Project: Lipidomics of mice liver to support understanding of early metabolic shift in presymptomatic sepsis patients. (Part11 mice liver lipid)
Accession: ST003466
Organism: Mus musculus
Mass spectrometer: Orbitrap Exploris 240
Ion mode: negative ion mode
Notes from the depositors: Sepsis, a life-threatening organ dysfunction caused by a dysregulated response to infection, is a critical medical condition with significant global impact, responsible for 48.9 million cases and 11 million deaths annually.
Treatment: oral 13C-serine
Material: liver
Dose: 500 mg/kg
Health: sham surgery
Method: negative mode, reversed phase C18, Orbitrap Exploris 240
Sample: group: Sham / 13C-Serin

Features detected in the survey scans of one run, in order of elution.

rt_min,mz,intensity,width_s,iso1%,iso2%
6.34,946.494,9.0e4,8,71,-
6.34,512.166,8.2e4,10,-,-
6.34,1007.149,8.0e4,5,66,-
6.34,263.889,7.8e4,13,-,-
6.34,1010.128,7.3e4,5,81,-
6.34,535.288,6.9e4,15,-,-
6.34,886.515,6.8e4,5,-,-
6.35,249.978,3.9e5,4,10,-
6.35,963.080,1.9e5,5,67,-
6.35,954.050,1.7e5,3,-,-
6.35,952.050,1.4e5,6,74,-
6.35,893.156,1.3e5,7,-,-
6.35,231.918,1.2e5,7,-,-
6.35,274.960,9.3e4,11,-,-
6.35,352.854,9.2e4,6,-,-
6.35,271.921,8.6e4,6,-,-
6.35,211.949,7.7e4,9,-,-
6.35,307.936,7.2e4,4,-,-
6.35,242.898,6.9e4,13,-,-
6.35,246.965,6.8e4,8,-,-
6.36,205.840,2.7e5,18,-,-
6.36,608.330,8.4e4,13,-,-
6.37,565.281,9.4e4,16,-,-
6.37,492.109,8.1e4,18,-,-
6.38,780.479,8.3e4,7,39,-
6.40,219.845,4.2e5,23,-,-
6.40,221.842,2.7e5,20,-,-
6.41,257.819,1.3e5,25,-,-
6.41,494.106,7.1e4,19,-,-
6.43,255.822,1.2e5,24,-,-
6.48,960.452,1.1e5,6,83,-
6.48,356.923,8.4e4,5,-,-
6.50,733.480,1.6e5,11,-,-
6.50,897.548,1.2e5,7,-,-
6.50,706.821,7.1e4,9,-,-
6.51,830.495,2.9e5,7,50,-
6.51,898.482,1.1e5,5,-,-
6.51,368.889,9.6e4,18,-,-
6.51,806.041,7.4e4,3,-,-
6.52,773.533,2.6e5,7,39,-
6.52,777.064,2.2e5,6,-,-
6.52,892.463,1.9e5,7,-,-
6.52,813.192,1.5e5,7,-,-
6.52,867.126,1.4e5,5,77,-
6.52,812.115,1.2e5,4,-,-
6.52,833.041,1.0e5,5,-,-
6.52,418.894,7.3e4,7,-,-
6.53,869.048,2.7e5,5,-,-
6.53,870.045,2.5e5,5,61,31
6.53,742.155,2.5e5,7,-,-
6.53,766.095,1.8e5,5,-,-
6.53,838.559,1.6e5,8,-,-
6.53,843.068,1.4e5,5,-,-
6.53,768.187,1.1e5,6,-,-
6.53,785.058,1.1e5,9,-,-
6.53,815.194,1.0e5,6,-,-
6.53,858.054,9.0e4,3,-,-
6.54,741.549,3.7e5,7,-,-
6.54,868.047,2.9e5,5,-,-
6.54,743.154,2.6e5,5,47,46
6.54,661.109,2.0e5,7,67,-
6.54,876.575,1.8e5,7,-,-
6.54,767.094,1.4e5,5,-,-
6.54,783.060,1.4e5,5,-,-
6.54,227.492,1.2e5,7,-,-
6.54,859.057,9.2e4,3,-,-
6.54,783.100,8.7e4,5,-,-
6.54,458.861,6.7e4,13,-,-
6.55,203.074,2.5e5,7,-,-
6.55,751.159,2.5e5,6,54,-
6.55,754.177,2.4e5,6,-,-
6.55,567.088,1.6e5,5,-,-
6.55,769.189,1.3e5,5,-,-
6.55,492.898,7.6e4,12,-,-
6.56,201.071,3.7e5,5,-,-
6.56,878.076,2.9e5,6,55,51
6.56,816.070,2.6e5,5,-,-
6.56,842.148,2.5e5,3,-,-
6.56,843.149,2.4e5,7,-,-
6.56,844.147,2.1e5,5,-,-
6.56,781.065,1.4e5,7,-,-
6.56,774.504,1.4e5,8,-,-
6.56,227.496,1.2e5,7,-,-
6.56,611.132,1.1e5,5,-,-
6.57,868.531,2.7e5,7,53,-
6.57,706.821,1.3e5,6,-,-
6.57,808.534,1.1e5,5,-,-
6.57,936.517,8.9e4,4,-,-
6.57,378.857,8.7e4,14,-,-
6.58,732.176,1.8e5,7,-,-
6.58,300.902,7.5e4,9,-,-
6.58,424.911,7.3e4,9,-,-
6.59,638.833,1.8e5,12,-,-
6.59,1007.149,1.2e5,3,-,-
6.59,931.506,9.6e4,4,-,-
6.59,566.835,9.0e4,7,-,-
6.59,278.908,8.3e4,6,-,-
6.61,217.866,3.2e5,7,-,-
6.61,592.193,1.6e5,7,-,-
6.61,446.906,1.2e5,14,-,-
6.61,228.846,1.1e5,5,-,-
6.61,365.884,1.0e5,7,-,-
6.61,644.850,8.8e4,6,-,-
6.61,308.907,8.5e4,9,-,-
6.61,554.869,7.4e4,7,-,-
6.61,489.829,6.9e4,6,-,-
6.62,788.546,3.8e5,8,43,-
6.62,274.960,1.1e5,10,-,-
6.62,531.350,1.0e5,4,-,-
6.62,552.181,9.1e4,7,-,-
6.62,418.894,8.7e4,7,-,-
6.62,592.837,7.2e4,6,-,-
6.63,590.333,3.8e5,7,-,-
6.63,597.304,3.8e5,8,36,10
6.63,563.334,2.3e5,6,38,-
6.63,887.671,2.2e5,5,63,-
6.63,570.846,2.2e5,18,-,-
6.63,421.226,2.1e5,7,-,-
6.63,248.960,1.8e5,9,-,-
6.63,545.346,1.5e5,6,26,-
6.63,519.327,1.3e5,6,23,-
6.63,222.028,1.0e5,22,-,-
6.63,514.275,8.8e4,5,51,-
6.63,544.350,8.3e4,5,-,-
6.63,430.860,8.1e4,8,-,-
6.63,320.886,7.3e4,8,-,-
6.63,561.374,7.2e4,7,-,-
6.63,486.279,7.0e4,5,-,-
6.63,514.893,7.0e4,5,-,-
6.64,931.678,1.8e5,5,62,-
6.64,248.849,1.5e5,6,-,-
6.64,226.966,1.3e5,11,-,-
6.64,250.847,9.1e4,6,-,-
6.64,246.965,8.4e4,9,-,-
6.64,514.833,7.9e4,5,-,-
6.64,531.238,6.9e4,5,-,-
6.64,573.188,6.8e4,5,-,-
6.65,569.195,4.4e5,7,32,70
6.65,215.868,4.2e5,7,-,-
6.65,239.949,4.2e5,8,-,-
6.65,225.897,3.4e5,7,-,-
6.65,207.976,3.4e5,31,-,-
6.65,600.225,3.2e5,5,41,56
6.65,229.920,1.8e5,7,-,-
6.65,343.994,1.6e5,12,-,-
6.65,544.194,1.5e5,7,-,-
6.65,246.852,1.3e5,7,-,-
6.65,241.946,1.1e5,5,-,-
6.65,560.212,1.1e5,5,-,-
6.65,239.903,1.0e5,7,-,-
6.65,252.927,1.0e5,5,-,-
6.65,610.254,1.0e5,5,51,48
6.65,599.228,8.9e4,5,-,-
6.65,227.894,8.3e4,4,-,-
6.65,485.273,8.1e4,5,-,-
6.65,361.889,7.2e4,5,-,-
6.65,204.957,7.0e4,9,-,-
6.65,367.906,6.9e4,4,-,-
6.66,590.196,1.6e5,7,-,-
6.66,566.247,1.1e5,3,-,-
6.66,225.799,7.0e4,3,-,-
6.69,737.537,1.1e5,7,-,-
6.70,877.523,1.5e5,6,49,-
6.70,883.539,1.0e5,5,-,-
6.70,799.527,7.7e4,6,-,-
6.71,1117.496,1.9e5,14,-,-
6.71,1184.482,1.1e5,15,-,-
6.71,945.511,1.1e5,6,42,-
6.71,543.225,9.2e4,11,-,-
6.72,815.555,2.5e5,8,54,-
6.72,992.487,1.1e5,14,85,-
6.72,713.496,1.1e5,8,-,-
6.74,1110.475,2.7e5,12,-,-
6.74,877.215,1.4e5,12,-,-
6.74,449.312,7.5e4,10,-,-
6.74,978.505,7.1e4,4,-,-
6.75,939.160,3.1e5,7,-,-
6.75,465.247,1.7e5,14,-,-
6.75,1003.517,1.5e5,12,-,-
6.75,1065.488,1.3e5,12,80,-
6.75,1142.493,1.2e5,9,-,-
6.75,313.078,1.2e5,15,-,-
6.75,1000.490,1.1e5,10,-,-
6.75,868.467,8.5e4,9,-,-
6.75,1034.530,7.6e4,11,-,-
6.76,987.538,4.3e5,12,-,-
6.76,903.525,3.5e5,10,-,-
6.76,940.162,3.0e5,5,73,47
6.76,727.107,2.7e5,6,75,68
6.76,201.071,1.4e5,9,-,-
6.76,806.495,1.3e5,9,62,-
6.76,492.362,1.3e5,15,-,-
6.76,208.977,1.3e5,30,-,-
6.76,445.238,8.9e4,9,-,-
6.76,1052.522,7.6e4,12,-,-
6.77,203.087,3.2e5,9,-,-
6.77,607.328,3.0e5,24,-,-
6.77,965.543,2.3e5,9,-,-
6.77,790.535,2.1e5,3,50,-
6.77,712.492,1.9e5,7,-,-
